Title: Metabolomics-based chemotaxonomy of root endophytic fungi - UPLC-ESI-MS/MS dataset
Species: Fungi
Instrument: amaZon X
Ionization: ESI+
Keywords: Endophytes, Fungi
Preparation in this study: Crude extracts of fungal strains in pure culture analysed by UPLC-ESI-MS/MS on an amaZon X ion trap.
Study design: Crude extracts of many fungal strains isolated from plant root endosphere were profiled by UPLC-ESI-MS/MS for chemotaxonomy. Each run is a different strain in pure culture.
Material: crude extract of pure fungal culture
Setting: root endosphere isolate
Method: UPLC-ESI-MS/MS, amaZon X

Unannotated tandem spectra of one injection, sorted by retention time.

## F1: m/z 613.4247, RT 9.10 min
**SHORT (0-10%)** 596.9930, 551.0765, 572.0802, 581.0253, 569.0473
**MEDIUM (10-50%)** 596.0142, 577.0122, 578.0172, 571.0499
**TALL (50-100%)** 595.0640

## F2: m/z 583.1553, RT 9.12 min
**MEDIUM (10-50%)** 553.0603, 567.0557, 551.0361, 550.0198, 538.0369, 567.9955
**TALL (50-100%)** 565.0323, 557.0457, 541.0668, 566.0813

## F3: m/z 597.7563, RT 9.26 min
**SHORT (0-10%)** 579.0097, 565.9837, 539.1147, 570.0386
**MEDIUM (10-50%)** 554.1328, 556.0591, 565.0167, 557.0765, 569.0704
**TALL (50-100%)** 555.0980

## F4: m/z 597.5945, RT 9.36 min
**SHORT (0-10%)** 565.0488
**MEDIUM (10-50%)** 556.0511, 554.1545, 557.0671
**TALL (50-100%)** 555.0815

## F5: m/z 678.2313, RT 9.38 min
**SHORT (0-10%)** 636.9219, 675.9305
**MEDIUM (10-50%)** 661.9961, 635.9812, 634.9071, 607.9503, 608.9529, 649.9340
**TALL (50-100%)** 659.9854, 660.9685

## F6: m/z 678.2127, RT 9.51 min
**SHORT (0-10%)** 638.0815, 563.2886, 658.1838, 661.9961
**MEDIUM (10-50%)** 660.3453, 637.0309, 661.3063
**TALL (50-100%)** 659.3391

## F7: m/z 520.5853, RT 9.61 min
**MEDIUM (10-50%)** 503.2777
**TALL (50-100%)** 184.0151, 502.2863

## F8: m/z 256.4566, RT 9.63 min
**SHORT (0-10%)** 158.1143, 227.1766
**MEDIUM (10-50%)** 171.0544, 129.1469, 250.1472, 166.9884
**TALL (50-100%)** 237.2494, 219.0305, 219.1840, 238.2113

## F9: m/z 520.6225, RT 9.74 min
**SHORT (0-10%)** 451.0525, 365.1407, 504.2727
**MEDIUM (10-50%)** 184.0418, 503.2760
**TALL (50-100%)** 502.3195

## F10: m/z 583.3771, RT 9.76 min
**SHORT (0-10%)** 535.0715
**MEDIUM (10-50%)** 541.0552, 566.0240, 553.0045, 555.0554, 567.9932, 551.0007, 523.0348, 542.0284
**TALL (50-100%)** 565.0423

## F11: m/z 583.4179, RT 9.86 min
**SHORT (0-10%)** 543.0604
**MEDIUM (10-50%)** 565.0211, 542.0366, 565.9970, 523.0377
**TALL (50-100%)** 541.0757

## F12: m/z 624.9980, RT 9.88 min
**SHORT (0-10%)** 468.1768, 420.1932, 192.9648, 351.0883
**MEDIUM (10-50%)** 469.1577, 350.1179, 470.1571, 299.1523
**TALL (50-100%)** 349.1040, 419.1847

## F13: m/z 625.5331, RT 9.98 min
**SHORT (0-10%)** 608.4263
**MEDIUM (10-50%)** 469.0888, 393.1744, 420.1418, 313.0297, 593.0656, 421.1699, 350.0865
**TALL (50-100%)** 419.1572, 349.1031

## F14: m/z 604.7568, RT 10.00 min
**MEDIUM (10-50%)** 473.1959, 573.0090, 585.0907, 261.1050, 587.0015, 251.0910
**TALL (50-100%)** 397.1848, 353.2463, 559.1649, 589.9303

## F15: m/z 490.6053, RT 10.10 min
**SHORT (0-10%)** 474.2721, 292.0599, 180.0904, 456.3155, 293.1049
**MEDIUM (10-50%)** 473.2818, 455.3064, 436.2773
**TALL (50-100%)** 472.2848, 454.2630

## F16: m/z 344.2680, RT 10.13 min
**MEDIUM (10-50%)** 288.0998, 184.2113, 342.4195, 286.1200, 300.1976, 202.1400, 170.1088, 173.0983, 213.1496
**TALL (50-100%)** 186.2022

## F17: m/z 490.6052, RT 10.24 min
**MEDIUM (10-50%)** 454.2375, 180.0960, 448.3082, 474.2874, 455.2628, 291.1123, 456.2389
**TALL (50-100%)** 473.2475, 472.2856, 447.2971

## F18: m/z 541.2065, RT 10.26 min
**MEDIUM (10-50%)** 508.9949, 526.9738, 522.2760, 511.0708, 513.0453, 501.0335, 491.0338, 523.0804
**TALL (50-100%)** 508.0171, 526.0426

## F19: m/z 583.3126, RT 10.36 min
**SHORT (0-10%)** 523.0476
**MEDIUM (10-50%)** 565.0331, 542.0667, 551.9966, 509.0667, 540.1166, 566.0366, 552.9944
**TALL (50-100%)** 541.0604, 550.9969

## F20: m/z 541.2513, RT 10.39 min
**MEDIUM (10-50%)** 522.9767, 497.0182, 527.1029, 510.0135, 511.0452, 480.0362, 513.0317
**TALL (50-100%)** 526.0421, 507.9876, 509.0304

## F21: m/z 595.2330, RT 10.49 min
**MEDIUM (10-50%)** 299.0110, 297.1081
**TALL (50-100%)** 298.0602

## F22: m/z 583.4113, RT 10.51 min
**SHORT (0-10%)** 523.0762, 567.0614, 543.0226, 509.0101, 551.9817
**MEDIUM (10-50%)** 565.0197, 542.0413, 566.0070, 551.0835
**TALL (50-100%)** 541.0687

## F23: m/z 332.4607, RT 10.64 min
**SHORT (0-10%)** 174.0217, 315.2100, 314.2394, 297.1398, 207.2093, 267.2404
**MEDIUM (10-50%)** 241.2753, 261.1082, 313.1808
**TALL (50-100%)** 240.2643

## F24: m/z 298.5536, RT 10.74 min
**SHORT (0-10%)** 217.9873
**MEDIUM (10-50%)** 128.9281, 251.0843, 255.3024, 279.1307, 191.1143, 137.0827
**TALL (50-100%)** 183.0755

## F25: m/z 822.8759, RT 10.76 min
**MEDIUM (10-50%)** 400.1414, 645.2205, 561.1775, 662.2532, 385.1785, 545.2119, 401.1490, 266.1319
**TALL (50-100%)** 661.2534, 384.1679

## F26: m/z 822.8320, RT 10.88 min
**SHORT (0-10%)** 645.2833, 766.2598
**MEDIUM (10-50%)** 661.2595, 765.2888, 400.1436, 663.2318, 384.1545, 662.2762, 561.1993
**TALL (50-100%)** 764.3350

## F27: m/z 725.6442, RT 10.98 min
**MEDIUM (10-50%)** 453.2646, 696.3358, 436.2929, 405.3048, 677.3929, 454.2965, 707.2346
**TALL (50-100%)** 435.2994, 695.4024, 423.2812

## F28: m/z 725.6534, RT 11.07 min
**MEDIUM (10-50%)** 453.3190, 423.3329, 405.2622, 696.2181, 436.3566, 677.4081, 696.4814, 707.4929
**TALL (50-100%)** 435.3276, 695.3124

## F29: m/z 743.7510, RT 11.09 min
**SHORT (0-10%)** 694.7332
**MEDIUM (10-50%)** 435.3308, 453.2692, 696.2791, 725.3660, 714.2372, 707.4475, 436.3093, 454.2677
**TALL (50-100%)** 695.3674

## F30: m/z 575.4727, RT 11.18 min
**MEDIUM (10-50%)** 495.3293, 558.2399, 296.9895, 456.3840, 512.1674, 380.0550, 323.0458
**TALL (50-100%)** 379.0881, 557.2145, 455.3252

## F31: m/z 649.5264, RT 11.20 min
**MEDIUM (10-50%)** 631.1169, 631.3379, 591.3237, 442.2296, 632.3085, 385.2203, 605.2990, 587.3314
**TALL (50-100%)** 441.2585, 236.0266

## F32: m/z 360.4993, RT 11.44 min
**SHORT (0-10%)** 344.6780, 277.1562, 175.1466, 317.3342, 327.2579, 250.0531
**MEDIUM (10-50%)** 269.3221, 341.2830, 342.2521
**TALL (50-100%)** 268.2747

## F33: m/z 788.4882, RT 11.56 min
**SHORT (0-10%)** 772.2802
**MEDIUM (10-50%)** 771.2828
**TALL (50-100%)** 770.3526

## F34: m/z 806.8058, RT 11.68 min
**SHORT (0-10%)** 284.1029, 402.1593, 647.2218
**MEDIUM (10-50%)** 545.2443, 646.2816, 385.1342, 266.1041, 546.2362
**TALL (50-100%)** 645.2812, 384.1660

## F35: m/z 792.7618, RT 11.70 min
**SHORT (0-10%)** 244.1428, 541.1252, 559.2032, 263.0241, 631.1505, 783.8418
**MEDIUM (10-50%)** 785.3699, 262.1258, 629.2507
**TALL (50-100%)** 784.3376

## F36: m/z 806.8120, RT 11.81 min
**SHORT (0-10%)** 284.0836, 402.1674
**MEDIUM (10-50%)** 545.1891, 646.2350, 385.1619, 266.0771, 546.1620
**TALL (50-100%)** 645.2575, 384.1558

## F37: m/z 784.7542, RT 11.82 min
**SHORT (0-10%)** 234.2216, 524.1401, 494.9921
**MEDIUM (10-50%)** 244.0919, 523.2166, 541.1082, 263.1298, 362.1030, 623.2492
**TALL (50-100%)** 262.0744

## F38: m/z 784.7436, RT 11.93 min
**SHORT (0-10%)** 623.2541, 756.3347, 234.1335
**MEDIUM (10-50%)** 523.2155, 362.1581, 541.1858, 263.1083, 245.1462
**TALL (50-100%)** 262.1289, 244.1366

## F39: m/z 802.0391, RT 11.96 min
**TALL (50-100%)** 784.3519, 785.2866

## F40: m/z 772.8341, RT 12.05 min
**MEDIUM (10-50%)** 645.2346, 511.2485, 350.1790, 612.2562, 385.2195, 545.2025, 646.2739, 266.0987
**TALL (50-100%)** 611.2418, 384.1698

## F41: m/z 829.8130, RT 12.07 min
**SHORT (0-10%)** 523.2075
**MEDIUM (10-50%)** 785.2853, 262.0921, 541.1426, 244.1408
**TALL (50-100%)** 784.3497

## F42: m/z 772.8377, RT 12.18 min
**MEDIUM (10-50%)** 645.2305, 350.1555, 511.2254, 612.2892, 385.1974, 266.0453, 646.2452, 754.4048
**TALL (50-100%)** 611.2469, 384.1360

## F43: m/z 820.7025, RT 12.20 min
**SHORT (0-10%)** 545.2450, 661.3086, 385.1488, 560.1923
**MEDIUM (10-50%)** 384.1479, 660.2482, 559.2189, 399.1617
**TALL (50-100%)** 659.2905, 398.1490

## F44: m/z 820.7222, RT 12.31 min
**SHORT (0-10%)** 385.1207, 800.2869
**MEDIUM (10-50%)** 660.2048, 384.1259, 661.1791, 561.1248, 559.2300, 400.0934
**TALL (50-100%)** 659.2535, 398.1791

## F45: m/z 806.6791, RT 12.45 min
**MEDIUM (10-50%)** 545.2133, 435.3196, 385.1792, 707.4552, 646.2682, 726.2538, 787.3771
**TALL (50-100%)** 645.2480, 384.1586, 725.5104

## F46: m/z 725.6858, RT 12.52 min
**SHORT (0-10%)** 399.3673, 696.3326, 707.5449
**MEDIUM (10-50%)** 436.3081, 454.2752, 405.2812, 417.2500, 423.3047
**TALL (50-100%)** 435.3017, 453.2959

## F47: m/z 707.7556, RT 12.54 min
**SHORT (0-10%)** 377.2431
**MEDIUM (10-50%)** 436.2853, 399.2678, 690.4070, 418.3232, 453.2144, 405.3582
**TALL (50-100%)** 435.2734, 689.3885, 417.2897

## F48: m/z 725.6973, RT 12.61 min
**SHORT (0-10%)** 695.3264, 706.9005
**MEDIUM (10-50%)** 436.2788, 454.2691, 417.2718, 405.2944, 423.3443, 707.4129
**TALL (50-100%)** 435.2825, 453.2483

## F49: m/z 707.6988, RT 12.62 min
**MEDIUM (10-50%)** 436.2909, 690.3721, 453.2484, 399.3039, 418.3124, 405.2776, 671.4377
**TALL (50-100%)** 435.2750, 689.4047, 417.2975

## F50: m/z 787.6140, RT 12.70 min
**SHORT (0-10%)** 251.1514
**MEDIUM (10-50%)** 453.2755, 689.3893, 707.0540, 417.2678, 409.2616, 708.3857, 436.3195
**TALL (50-100%)** 435.2777, 707.4618

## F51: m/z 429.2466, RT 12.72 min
**SHORT (0-10%)** 269.1436
**MEDIUM (10-50%)** 287.1689, 383.3156, 412.2968, 393.2852, 285.1504, 241.1885, 305.1775, 384.2646
**TALL (50-100%)** 411.2975

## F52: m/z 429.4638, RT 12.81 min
**MEDIUM (10-50%)** 383.3270, 287.1368, 311.2982, 412.3469, 393.2849, 410.2823, 241.1638, 285.0800, 365.2351
**TALL (50-100%)** 411.2744

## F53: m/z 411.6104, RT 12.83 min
**MEDIUM (10-50%)** 394.2811, 147.1737, 383.3215, 376.3073, 395.3929, 311.1415, 192.0849, 313.1638, 392.3292
**TALL (50-100%)** 393.2826

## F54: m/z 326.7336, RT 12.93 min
**SHORT (0-10%)** 309.2246, 246.1205, 293.2094, 229.9853
**MEDIUM (10-50%)** 231.0277, 187.2361, 199.0687
**TALL (50-100%)** 186.1650

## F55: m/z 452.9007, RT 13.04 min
**SHORT (0-10%)** 310.3041, 184.1949, 172.2092
**MEDIUM (10-50%)** 313.3829, 411.1581, 309.1332, 325.1697, 413.1931, 295.1017
**TALL (50-100%)** 312.3784

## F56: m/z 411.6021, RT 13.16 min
**SHORT (0-10%)** 173.0618, 215.1026, 395.2952, 175.0955, 323.2501, 231.0969
**MEDIUM (10-50%)** 394.2795, 191.0589, 267.1200
**TALL (50-100%)** 393.2979

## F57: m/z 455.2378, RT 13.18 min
**MEDIUM (10-50%)** 435.3715, 433.8136, 415.0289, 436.2378, 437.2625, 430.8784, 432.5088
**TALL (50-100%)** 313.3521, 412.9923, 438.2402

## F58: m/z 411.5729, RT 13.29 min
**SHORT (0-10%)** 215.1149, 269.1800, 173.0887, 309.1976, 213.0587, 201.0785, 323.1328
**MEDIUM (10-50%)** 394.2710, 191.0390
**TALL (50-100%)** 393.2933

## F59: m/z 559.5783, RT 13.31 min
**SHORT (0-10%)** 455.2666
**MEDIUM (10-50%)** 440.3519, 479.3175, 480.2957
**TALL (50-100%)** 439.3101

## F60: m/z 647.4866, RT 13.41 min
**SHORT (0-10%)** 567.3538, 591.3419, 529.3506, 645.3557
**MEDIUM (10-50%)** 528.3367, 441.2689
**TALL (50-100%)** 527.3688

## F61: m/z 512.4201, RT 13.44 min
**MEDIUM (10-50%)** 495.3895, 311.2367, 228.2460, 284.1745, 415.2481, 437.1949, 422.4908, 476.1464
**TALL (50-100%)** 256.2174, 283.2639

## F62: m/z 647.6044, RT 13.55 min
**MEDIUM (10-50%)** 528.3563, 591.3272, 599.4791, 385.2054, 629.3093, 643.2427, 592.3219, 442.2741
**TALL (50-100%)** 527.3638, 441.2665

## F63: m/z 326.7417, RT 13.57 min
**SHORT (0-10%)** 231.0256, 230.1139, 184.1851, 295.1667, 191.0529, 246.1511
**MEDIUM (10-50%)** 199.0386, 187.2086
**TALL (50-100%)** 186.1964

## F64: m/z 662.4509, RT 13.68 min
**SHORT (0-10%)** 617.4576, 382.2446
**MEDIUM (10-50%)** 551.3042, 381.2743, 607.2637, 495.2919, 549.2659, 336.0477, 489.3481
**TALL (50-100%)** 380.3260

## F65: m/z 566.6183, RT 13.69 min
**SHORT (0-10%)** 507.2745, 385.6774, 508.2285
**MEDIUM (10-50%)** 551.3727, 387.7502, 388.2461, 388.7333, 342.3251
**TALL (50-100%)** 387.2517, 341.2913

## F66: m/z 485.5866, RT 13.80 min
**MEDIUM (10-50%)** 308.1857, 315.2209, 298.7516, 256.1785, 362.2729, 448.3658, 285.1781
**TALL (50-100%)** 466.3051, 255.1199, 307.6928

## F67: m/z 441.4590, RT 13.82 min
**MEDIUM (10-50%)** 287.1917, 422.2633, 235.1354, 424.3951, 215.1382, 247.1837, 405.2868, 285.0521
**TALL (50-100%)** 423.3458, 233.1502

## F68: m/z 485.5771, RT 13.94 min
**MEDIUM (10-50%)** 315.1948, 237.1831, 441.3262, 442.2107, 467.1454, 440.3348
**TALL (50-100%)** 307.6787, 466.3643, 255.1516, 308.1525

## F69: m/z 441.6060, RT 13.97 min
**MEDIUM (10-50%)** 261.1149, 425.2529, 310.1451, 205.0390, 340.9020, 251.1175, 149.0432
**TALL (50-100%)** 422.2464, 423.2368, 424.3337

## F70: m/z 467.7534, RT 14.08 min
**MEDIUM (10-50%)** 406.2758, 450.2847, 283.1005
**TALL (50-100%)** 337.1750, 355.0508, 427.1763, 448.3402, 239.0578, 449.3112, 407.1808

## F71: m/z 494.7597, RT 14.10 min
**SHORT (0-10%)** 242.2321, 283.1417, 435.2542, 370.0368, 476.3557, 477.2484
**MEDIUM (10-50%)** 298.3238, 271.3253, 353.1502
**TALL (50-100%)** 270.2903

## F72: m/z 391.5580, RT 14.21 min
**SHORT (0-10%)** 150.0394, 260.0474, 113.1315, 260.3215
**MEDIUM (10-50%)** 279.0460, 166.9579
**TALL (50-100%)** 148.9832

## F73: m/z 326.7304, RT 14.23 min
**SHORT (0-10%)** 295.1104, 230.1160
**MEDIUM (10-50%)** 231.0558, 187.1830, 184.1851, 199.0757
**TALL (50-100%)** 186.2288

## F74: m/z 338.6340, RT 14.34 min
**SHORT (0-10%)** 153.1226, 163.1316, 177.1336, 212.1696
**MEDIUM (10-50%)** 322.3239, 304.3198, 149.1628, 135.1287
**TALL (50-100%)** 321.3307, 303.2890

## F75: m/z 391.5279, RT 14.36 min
**SHORT (0-10%)** 373.3586, 265.0957, 268.1029, 260.1602, 345.1253, 369.2418
**MEDIUM (10-50%)** 279.0759, 166.9955, 278.7808
**TALL (50-100%)** 148.9942

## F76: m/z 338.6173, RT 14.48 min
**MEDIUM (10-50%)** 305.0999, 322.2647, 149.1794, 268.2790, 304.2480, 121.1196, 233.2134, 282.1538
**TALL (50-100%)** 303.2531, 321.3489

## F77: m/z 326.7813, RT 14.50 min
**SHORT (0-10%)** 131.0200, 229.9797, 295.0837
**MEDIUM (10-50%)** 231.0337, 199.0180
**TALL (50-100%)** 186.1982

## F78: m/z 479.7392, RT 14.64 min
**MEDIUM (10-50%)** 462.2873, 419.3948, 198.0417, 460.1754, 461.2731, 463.3911, 312.0307, 435.2636, 427.4143
**TALL (50-100%)** 197.1073

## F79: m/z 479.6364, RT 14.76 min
**TALL (50-100%)** 461.2485, 239.0738, 460.3237, 349.0851, 309.1155, 463.1624, 191.9708, 311.0831, 194.9314, 267.0665

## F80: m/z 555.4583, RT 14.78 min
**MEDIUM (10-50%)** 537.5370, 551.5655, 327.1203, 371.1792, 511.2642, 539.3945, 535.2952, 299.1999
**TALL (50-100%)** 536.3323, 550.6435

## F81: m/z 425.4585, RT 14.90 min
**MEDIUM (10-50%)** 408.1210, 363.2203, 226.9907, 238.9413
**TALL (50-100%)** 407.2211, 403.0771, 406.3628, 152.9788, 408.4082, 380.0609

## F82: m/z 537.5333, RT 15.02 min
**SHORT (0-10%)** 197.1261, 256.1961, 491.3433, 493.3322, 518.0328, 520.4415, 490.3278
**MEDIUM (10-50%)** 497.2441, 213.0582
**TALL (50-100%)** 255.1157

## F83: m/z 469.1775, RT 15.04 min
**MEDIUM (10-50%)** 283.1094, 337.1947, 451.3551, 299.1672, 450.3275, 449.0251, 413.4208, 339.1646, 355.0781
**TALL (50-100%)** 467.2051

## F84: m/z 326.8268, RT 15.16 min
**SHORT (0-10%)** 295.0877, 131.0362, 230.0366
**MEDIUM (10-50%)** 231.0508, 198.9947, 187.2081
**TALL (50-100%)** 186.1952

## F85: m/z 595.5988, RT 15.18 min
**SHORT (0-10%)** 577.2133
**MEDIUM (10-50%)** 255.0970, 271.1140, 314.2161
**TALL (50-100%)** 313.1548

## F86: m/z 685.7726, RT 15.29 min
**MEDIUM (10-50%)** 639.4005, 683.6500, 667.2409, 640.2908, 511.3036, 666.3896
**TALL (50-100%)** 427.2321, 543.4402, 654.4462, 393.3990

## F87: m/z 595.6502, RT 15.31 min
**MEDIUM (10-50%)** 255.1071, 271.1002, 314.1512, 577.1824
**TALL (50-100%)** 313.1470

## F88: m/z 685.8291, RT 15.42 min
**MEDIUM (10-50%)** 419.1157, 681.9905, 683.2353, 640.1944, 666.3655, 563.1154, 629.2719, 617.4283, 654.8972
**TALL (50-100%)** 515.3605

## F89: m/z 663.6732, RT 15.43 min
**SHORT (0-10%)** 553.2488
**MEDIUM (10-50%)** 552.2678, 495.2925, 608.2627, 496.2572
**TALL (50-100%)** 607.3147, 551.3063

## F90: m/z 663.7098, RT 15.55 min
**SHORT (0-10%)** 549.2957, 553.3546
**MEDIUM (10-50%)** 552.2753, 608.3184, 495.2508, 496.2609
**TALL (50-100%)** 607.3203, 551.2925

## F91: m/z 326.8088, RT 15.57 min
**SHORT (0-10%)** 313.0334, 266.9756, 299.1465, 295.0372, 131.0779
**MEDIUM (10-50%)** 199.0420, 231.1005, 187.1665, 230.0761
**TALL (50-100%)** 186.2216

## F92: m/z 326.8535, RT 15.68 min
**SHORT (0-10%)** 295.0863, 246.0252, 184.1988
**MEDIUM (10-50%)** 231.0473, 199.0167
**TALL (50-100%)** 186.2045

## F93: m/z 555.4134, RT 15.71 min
**MEDIUM (10-50%)** 371.1729, 258.0220, 335.0870, 423.1240, 270.2087, 311.3350, 349.1030, 538.1277
**TALL (50-100%)** 511.1383, 327.1383

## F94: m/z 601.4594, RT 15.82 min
**SHORT (0-10%)** 459.4010, 545.4166, 460.3770
**MEDIUM (10-50%)** 350.1851
**TALL (50-100%)** 349.1760, 599.2510

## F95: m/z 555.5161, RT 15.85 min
**MEDIUM (10-50%)** 511.1564, 538.4291, 328.0086, 371.1854, 537.0867, 354.2678, 539.2747, 411.1095, 536.4615
**TALL (50-100%)** 327.1567

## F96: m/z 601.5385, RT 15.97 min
**SHORT (0-10%)** 471.2103
**MEDIUM (10-50%)** 459.3325, 350.1323, 599.5029
**TALL (50-100%)** 349.1719

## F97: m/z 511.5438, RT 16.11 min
**MEDIUM (10-50%)** 492.3622, 493.1953, 467.1229, 395.2310, 475.9675, 440.2406, 311.1622, 455.3924
**TALL (50-100%)** 283.1544, 327.1616

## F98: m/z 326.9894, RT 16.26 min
**SHORT (0-10%)** 295.0776, 291.1204, 296.1053, 191.0756, 184.1583, 313.1274
**MEDIUM (10-50%)** 231.0519, 199.0110, 230.0255
**TALL (50-100%)** 186.1678

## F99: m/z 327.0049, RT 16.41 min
**MEDIUM (10-50%)** 230.0857, 295.1270, 187.1831, 246.0461, 131.0637, 184.2387, 191.0217, 283.1721
**TALL (50-100%)** 231.0282, 198.9257

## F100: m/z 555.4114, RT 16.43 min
**MEDIUM (10-50%)** 514.4126, 461.3587, 537.3521, 515.6089, 327.1603
**TALL (50-100%)** 371.1858, 519.3864, 467.2191, 511.1523, 315.1706
